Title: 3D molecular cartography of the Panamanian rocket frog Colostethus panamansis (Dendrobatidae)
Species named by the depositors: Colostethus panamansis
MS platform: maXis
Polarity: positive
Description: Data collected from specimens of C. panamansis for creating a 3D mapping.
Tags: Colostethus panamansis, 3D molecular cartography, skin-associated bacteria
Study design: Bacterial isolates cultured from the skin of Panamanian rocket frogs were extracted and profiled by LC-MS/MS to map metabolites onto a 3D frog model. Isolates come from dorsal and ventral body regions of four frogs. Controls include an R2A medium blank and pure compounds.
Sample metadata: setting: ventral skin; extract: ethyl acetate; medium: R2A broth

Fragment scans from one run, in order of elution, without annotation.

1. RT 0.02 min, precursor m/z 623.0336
ms2 = {289.9441: 5, 331.9543: 10, 351.9605: 8, 393.9710: 18, 413.9763: 11, 415.9723: 12, 455.9889: 14, 457.9829: 6, 475.9921: 19, 477.9898: 32, 540.0060: 90, 541.0092: 10, 558.0167: 23, 623.0312: 100}

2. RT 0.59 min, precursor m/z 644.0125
ms2 = {150.0645: 5, 373.9702: 5, 380.0418: 6, 425.8607: 5, 436.8082: 5, 492.9354: 4, 549.1375: 5, 602.0284: 12, 644.0096: 100}

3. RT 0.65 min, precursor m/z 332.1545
ms2 = {105.0338: 20, 105.0818: 3, 149.0585: 100, 150.0642: 17, 216.8351: 2, 270.8607: 2, 300.9280: 2, 303.1276: 2}

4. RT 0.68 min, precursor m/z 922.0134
ms2 = {287.1216: 6, 566.9584: 5, 622.0101: 9, 644.0050: 8, 780.0120: 5, 922.0136: 100}

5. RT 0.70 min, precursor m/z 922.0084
ms2 = {181.0434: 5, 624.0928: 6, 643.9925: 5, 678.9881: 4, 690.8237: 4, 781.6315: 4, 834.9458: 5, 922.0079: 100}

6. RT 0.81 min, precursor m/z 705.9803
ms2 = {365.1338: 8, 457.9686: 8, 540.0084: 15, 560.0345: 8, 582.0149: 34, 602.0204: 100, 603.0269: 15, 622.0249: 14, 644.0082: 33, 669.0050: 8, 688.0068: 8, 690.0059: 30, 691.0148: 15, 705.9853: 49}

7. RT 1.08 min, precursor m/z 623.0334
ms2 = {289.9428: 6, 331.9550: 13, 351.9592: 8, 393.9693: 22, 413.9775: 14, 415.9745: 9, 455.9879: 21, 457.9829: 6, 475.9947: 23, 477.9901: 35, 540.0059: 91, 541.0097: 10, 558.0168: 27, 623.0322: 100}

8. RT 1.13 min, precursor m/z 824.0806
ms2 = {203.0519: 54, 204.0498: 3, 420.5169: 2, 481.8858: 3, 493.7923: 2, 622.0225: 5, 644.0114: 100, 645.0121: 15, 646.0185: 2}

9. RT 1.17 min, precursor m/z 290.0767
ms2 = {137.0266: 15, 152.0249: 18, 155.0280: 32, 158.9948: 25, 161.0251: 24, 170.0338: 31, 177.0067: 47, 191.0394: 89, 192.0451: 21, 195.0137: 15, 200.0448: 100, 201.0546: 22, 219.0159: 25, 237.0288: 15}

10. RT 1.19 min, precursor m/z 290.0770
ms2 = {127.0383: 57, 140.0223: 25, 155.0297: 31, 158.9954: 29, 161.0286: 40, 170.0387: 21, 170.9950: 23, 177.0089: 33, 182.0317: 28, 189.0072: 29, 191.0381: 76, 195.0190: 23, 200.0454: 100, 219.0184: 27}

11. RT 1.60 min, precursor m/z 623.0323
ms2 = {289.9424: 7, 331.9536: 12, 351.9578: 9, 393.9706: 25, 395.9656: 5, 413.9764: 12, 415.9740: 13, 455.9863: 20, 475.9941: 20, 477.9897: 33, 540.0054: 91, 541.0073: 10, 558.0170: 30, 623.0322: 100}

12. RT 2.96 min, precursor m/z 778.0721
ms2 = {157.0463: 33, 341.1982: 7, 463.8841: 8, 560.6769: 5, 629.7816: 7, 644.0101: 100, 645.0303: 29, 663.7722: 5, 702.4568: 7}
